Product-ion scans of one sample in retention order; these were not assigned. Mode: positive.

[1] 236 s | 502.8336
ProductMz,rel_int
80.059,127
87.048,144
89.063,679
102.072,261
124.085,157
131.075,98
133.090,999
144.081,115
145.105,95
147.122,121
177.118,420
221.146,100
233.085,112
501.280,162

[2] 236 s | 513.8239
ProductMz,rel_int
89.063,622
126.026,999
133.091,871
135.122,436
144.084,213
145.107,228
177.118,253
193.166,443
211.178,442
335.249,403
353.262,349
355.277,303
460.269,272
462.287,235

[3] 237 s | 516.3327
ProductMz,rel_int
89.063,818
102.072,260
124.084,362
126.027,571
133.092,999
135.121,261
177.119,423
208.070,270
211.177,316
305.147,270
319.254,226
337.265,608
462.282,825
463.285,281

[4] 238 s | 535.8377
ProductMz,rel_int
89.063,788
133.091,999
144.082,241
148.010,282
177.119,571
221.143,207
296.221,336
313.228,302
314.229,260
331.241,211
436.244,225
453.267,279
462.282,323
484.269,221

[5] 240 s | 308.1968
ProductMz,rel_int
70.069,79
85.032,999
108.048,102
123.048,159
144.107,74
147.086,832
148.088,83
155.074,52
156.016,106
156.082,316
165.097,347
249.121,237
306.217,75
308.197,186

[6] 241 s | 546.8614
ProductMz,rel_int
87.047,29
89.063,113
124.085,37
133.091,220
134.094,30
159.120,26
166.094,28
177.118,90
233.086,143
234.090,27
337.117,999
338.120,154
460.268,33
545.318,26

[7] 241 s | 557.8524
ProductMz,rel_int
89.063,619
102.072,211
124.085,181
133.090,999
134.095,125
137.100,132
143.090,132
144.082,186
148.008,210
166.094,119
177.118,523
221.146,124
462.284,125
555.268,204

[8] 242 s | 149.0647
ProductMz,rel_int
77.042,205
91.058,30
95.053,304
105.006,18
105.038,999
106.042,81
149.064,125

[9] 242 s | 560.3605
ProductMz,rel_int
73.032,139
87.048,162
89.063,875
102.071,426
124.085,369
133.090,999
145.106,140
146.100,204
155.106,201
177.119,431
337.116,646
445.311,306
462.288,155
463.323,297

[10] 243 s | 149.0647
ProductMz,rel_int
77.042,280
91.056,18
95.053,386
105.038,999
106.042,80
149.065,135

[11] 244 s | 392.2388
ProductMz,rel_int
131.089,165
133.106,226
143.089,114
145.106,348
147.122,180
157.106,364
159.121,608
171.123,220
197.138,296
199.155,202
211.156,135
253.203,999
254.206,200
271.215,279

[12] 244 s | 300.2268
ProductMz,rel_int
85.031,999
105.037,234
107.054,103
107.088,63
121.106,52
123.048,155
139.116,129
144.107,143
145.107,49
149.064,478
150.067,76
158.110,49
241.151,132
300.227,204

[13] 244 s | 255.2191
ProductMz,rel_int
91.057,186
105.073,264
107.088,110
119.089,238
131.091,153
133.104,108
143.087,98
145.106,558
147.122,999
148.126,107
157.106,168
159.123,410
173.138,222
255.221,295

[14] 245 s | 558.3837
ProductMz,rel_int
72.084,29
87.046,32
98.101,77
113.063,20
116.075,116
116.111,166
123.085,104
126.024,21
137.102,22
158.123,999
159.126,95
176.134,21
233.163,62
558.382,19

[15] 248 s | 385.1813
ProductMz,rel_int
105.073,341
107.089,220
133.106,999
145.106,430
147.122,201
157.106,244
159.122,399
171.126,189
185.139,275
213.170,361
241.203,833
259.177,291
287.210,303
385.183,224

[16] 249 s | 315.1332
ProductMz,rel_int
95.090,13
105.037,359
105.075,17
106.041,30
107.052,123
133.070,96
133.108,14
145.107,16
149.065,999
150.070,87
157.109,14
199.155,13
281.235,24
299.245,12

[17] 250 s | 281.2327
ProductMz,rel_int
95.065,13
139.128,16
151.128,31
152.136,111
153.142,20
165.144,63
166.151,13
179.162,16
235.225,203
236.229,39
263.221,999
264.224,159
265.230,21
281.233,649

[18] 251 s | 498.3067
ProductMz,rel_int
126.026,999
145.107,224
157.107,187
159.123,412
161.139,206
199.155,363
208.072,258
213.172,295
231.181,200
337.264,666
338.271,212
355.277,294
462.284,627
480.293,195

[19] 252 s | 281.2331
ProductMz,rel_int
105.038,28
107.053,999
108.054,34
109.068,43
131.091,27
133.071,73
147.049,61
147.087,87
152.134,42
165.147,34
235.225,74
263.222,350
264.226,90
281.234,276

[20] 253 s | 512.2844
ProductMz,rel_int
126.026,999
159.122,205
161.138,147
199.155,153
208.071,189
209.139,330
319.253,154
333.233,571
334.236,152
337.263,454
351.244,177
355.274,390
462.283,453
480.294,362

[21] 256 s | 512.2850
ProductMz,rel_int
126.026,999
133.105,115
159.122,294
161.138,224
185.138,115
199.155,181
208.071,159
209.141,150
319.252,155
333.234,218
337.265,507
355.274,578
462.283,391
480.295,334

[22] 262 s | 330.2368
ProductMz,rel_int
95.089,27
105.036,187
107.053,24
125.063,61
131.087,30
135.121,25
145.104,26
149.064,999
149.101,43
150.068,73
163.116,44
181.128,29
191.110,25
209.124,105

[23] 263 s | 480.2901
ProductMz,rel_int
126.025,999
135.120,162
147.120,223
159.120,233
161.136,168
173.137,144
199.153,199
208.069,287
213.169,168
319.250,173
337.262,390
355.273,142
462.278,346
464.291,175

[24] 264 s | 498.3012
ProductMz,rel_int
126.025,999
147.120,175
159.121,256
161.136,180
199.153,177
208.069,450
213.168,220
227.150,190
319.248,247
337.262,611
338.262,180
462.279,773
463.281,237
464.294,325

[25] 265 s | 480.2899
ProductMz,rel_int
126.025,999
147.121,265
159.120,269
161.138,231
199.151,256
201.170,262
208.069,432
209.138,302
213.171,240
227.148,321
337.261,652
339.279,375
462.276,676
464.296,360

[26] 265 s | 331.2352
ProductMz,rel_int
95.088,32
97.065,41
105.036,262
109.105,46
119.088,35
121.069,40
121.105,48
131.090,63
133.104,55
145.106,45
149.064,999
150.067,92
159.122,34
209.121,109

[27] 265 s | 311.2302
ProductMz,rel_int
93.072,102
95.088,89
105.036,607
105.072,161
107.087,84
121.105,161
123.083,213
125.064,114
125.099,140
135.085,112
145.105,90
149.064,999
149.102,181
163.114,90

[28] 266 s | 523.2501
ProductMz,rel_int
109.105,13
127.043,27
133.106,17
145.107,14
147.122,17
159.121,24
169.054,61
170.060,29
425.280,999
426.283,354
427.288,56
443.291,319
444.295,97
523.250,387

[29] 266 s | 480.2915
ProductMz,rel_int
109.104,243
126.026,411
133.104,429
145.104,315
147.119,246
159.121,348
163.080,999
253.201,327
255.219,293
283.250,308
381.327,369
462.277,236
464.295,244
480.295,262

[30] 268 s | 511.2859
ProductMz,rel_int
131.089,250
133.104,490
145.105,338
147.120,227
157.105,729
159.121,409
211.153,361
239.185,325
253.201,789
254.205,221
255.217,233
351.172,507
395.305,999
396.308,295

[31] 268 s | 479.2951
ProductMz,rel_int
105.035,147
109.104,130
126.025,109
133.105,169
145.105,230
147.122,102
159.120,191
163.080,999
164.083,107
253.202,167
255.217,122
351.172,105
381.325,160
479.295,245

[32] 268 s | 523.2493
ProductMz,rel_int
70.069,30
121.106,27
127.040,29
131.089,29
135.122,32
159.122,28
169.054,56
407.263,27
425.280,999
426.284,291
427.289,60
443.292,313
444.294,76
523.249,367

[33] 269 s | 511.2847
ProductMz,rel_int
131.088,339
133.104,696
145.105,515
147.120,332
157.105,849
159.121,596
197.137,303
211.153,430
239.185,424
253.201,962
255.216,469
351.170,597
395.304,999
396.308,328

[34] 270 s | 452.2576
ProductMz,rel_int
122.030,95
145.104,103
157.106,138
159.121,206
211.154,108
237.170,89
251.184,269
253.201,182
277.202,187
295.213,999
296.216,195
327.186,150
416.232,98
435.230,192

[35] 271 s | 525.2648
ProductMz,rel_int
135.121,81
145.104,148
147.120,172
159.120,179
161.139,68
169.054,78
199.153,73
253.202,104
255.217,524
256.221,130
425.279,999
426.282,269
443.292,358
523.251,417

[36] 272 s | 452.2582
ProductMz,rel_int
105.036,274
147.123,95
149.064,175
157.105,135
159.119,104
163.080,999
164.082,197
211.154,98
239.132,110
245.155,92
253.202,171
279.219,195
295.212,370
355.271,97

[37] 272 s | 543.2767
ProductMz,rel_int
133.105,163
145.105,265
147.120,135
157.104,58
159.122,146
161.137,55
173.136,62
175.116,60
199.150,65
255.217,999
256.221,154
261.116,53
353.186,61
409.289,61

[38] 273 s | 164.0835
ProductMz,rel_int
77.042,209
78.045,11
95.052,303
96.056,17
105.038,999
106.041,74

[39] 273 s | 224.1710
ProductMz,rel_int
93.073,95
94.069,78
107.089,95
108.085,69
117.073,149
119.076,128
120.082,99
132.086,57
134.100,999
135.102,60
136.114,51
145.094,75
146.101,160
188.152,66

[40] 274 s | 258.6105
ProductMz,rel_int
77.042,34
95.052,41
105.037,999
106.041,92
160.996,117
163.080,354
164.083,48
179.007,217
197.018,456
211.033,43
215.029,605
216.033,42
229.046,35
233.038,39

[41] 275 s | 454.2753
ProductMz,rel_int
145.105,140
147.122,169
157.106,129
159.122,265
171.122,134
186.065,244
211.154,205
223.154,154
253.202,999
254.205,233
279.219,964
280.223,227
297.230,483
400.241,142

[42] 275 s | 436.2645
ProductMz,rel_int
122.030,140
147.121,167
159.122,306
161.138,198
213.170,147
223.154,140
253.202,218
279.218,461
297.230,999
298.232,252
315.241,519
316.244,165
419.237,322
436.260,188

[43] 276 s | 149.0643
ProductMz,rel_int
77.041,169
91.057,33
95.052,305
105.037,999
106.043,60
149.065,130

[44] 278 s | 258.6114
ProductMz,rel_int
105.037,715
106.041,66
149.016,37
160.996,172
163.081,242
179.007,387
180.010,34
191.065,52
197.019,646
198.021,54
209.077,41
215.030,999
216.034,91
233.041,56

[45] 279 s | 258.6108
ProductMz,rel_int
85.031,143
105.037,849
105.073,83
106.040,81
144.106,80
160.996,145
162.118,172
163.080,361
179.007,320
180.010,54
197.018,658
215.029,999
216.032,67
233.039,55

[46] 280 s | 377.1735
ProductMz,rel_int
105.037,393
145.075,140
149.064,218
163.081,280
179.007,254
191.066,145
197.019,510
197.089,215
206.096,178
209.074,119
215.028,701
258.110,999
295.095,593
313.105,370

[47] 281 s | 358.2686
ProductMz,rel_int
67.057,70
81.072,414
85.032,92
95.088,908
105.036,101
137.136,999
138.140,83
144.105,195
145.053,46
155.148,584
156.151,70
163.079,120
299.193,76
358.268,835

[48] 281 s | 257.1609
ProductMz,rel_int
77.043,71
79.057,98
85.032,309
91.056,112
105.037,999
105.074,146
106.039,90
119.089,67
144.108,162
162.117,254
163.080,636
164.082,124
197.017,181
215.028,140

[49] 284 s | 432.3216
ProductMz,rel_int
107.088,240
133.104,314
135.120,326
147.121,285
158.085,250
161.137,249
201.169,292
213.168,236
215.184,289
321.265,626
339.277,857
340.280,228
414.311,999
415.315,277

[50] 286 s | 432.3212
ProductMz,rel_int
107.088,347
119.088,286
133.104,408
135.120,308
147.120,348
149.063,999
149.136,311
158.085,303
159.120,295
201.168,321
215.185,354
321.266,546
339.276,748
414.310,727

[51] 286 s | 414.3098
ProductMz,rel_int
105.035,143
121.104,101
133.103,118
145.105,131
147.120,179
149.063,999
159.119,150
161.136,132
175.151,105
213.168,103
215.184,135
321.264,113
339.275,221
414.311,172

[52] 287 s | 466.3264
ProductMz,rel_int
158.085,236
159.121,115
199.152,183
209.137,230
211.152,115
213.168,225
227.148,290
227.184,145
319.249,383
320.253,99
337.260,828
338.264,212
412.294,999
413.297,310

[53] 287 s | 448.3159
ProductMz,rel_int
145.104,243
147.121,207
158.085,375
159.120,271
199.154,258
209.137,318
213.169,281
225.167,199
227.145,254
319.250,347
337.260,999
338.267,274
412.294,780
413.298,227

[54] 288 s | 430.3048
ProductMz,rel_int
125.099,271
133.104,228
149.063,999
159.120,187
175.116,417
189.117,213
213.166,231
227.133,332
227.186,186
235.138,667
245.143,351
337.260,287
412.295,255
414.313,224

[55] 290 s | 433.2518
ProductMz,rel_int
97.103,261
107.087,124
125.099,671
135.083,76
153.095,94
171.105,374
189.115,559
227.132,898
228.137,87
245.143,999
246.146,129
339.278,72
397.226,74
415.241,92

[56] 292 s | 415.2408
ProductMz,rel_int
81.073,83
83.088,158
97.104,548
107.087,222
125.098,999
126.102,119
135.084,130
153.094,111
171.104,279
175.115,82
189.116,608
227.131,778
397.227,96
415.240,415

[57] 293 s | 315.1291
ProductMz,rel_int
97.104,15
105.036,373
106.040,21
147.121,15
149.015,16
149.062,999
150.066,105
152.065,16
153.070,29
158.157,72
181.071,18
209.064,180
210.068,21
253.089,44

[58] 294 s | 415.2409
ProductMz,rel_int
83.087,300
97.103,647
107.088,160
125.098,999
131.086,124
135.084,154
147.121,145
153.094,126
159.119,139
171.105,220
189.116,489
227.132,391
261.116,123
415.243,297

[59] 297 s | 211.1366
ProductMz,rel_int
77.039,60
83.051,39
91.056,28
93.071,24
95.052,125
105.036,999
105.071,28
106.036,45
149.063,475
150.065,31
194.078,23

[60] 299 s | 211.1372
ProductMz,rel_int
77.042,58
78.045,23
79.054,29
91.056,31
93.071,24
95.051,148
105.036,999
105.070,27
106.039,53
149.062,402
150.066,63

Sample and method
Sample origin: Homo sapiens
Instrument: maXis
Preparation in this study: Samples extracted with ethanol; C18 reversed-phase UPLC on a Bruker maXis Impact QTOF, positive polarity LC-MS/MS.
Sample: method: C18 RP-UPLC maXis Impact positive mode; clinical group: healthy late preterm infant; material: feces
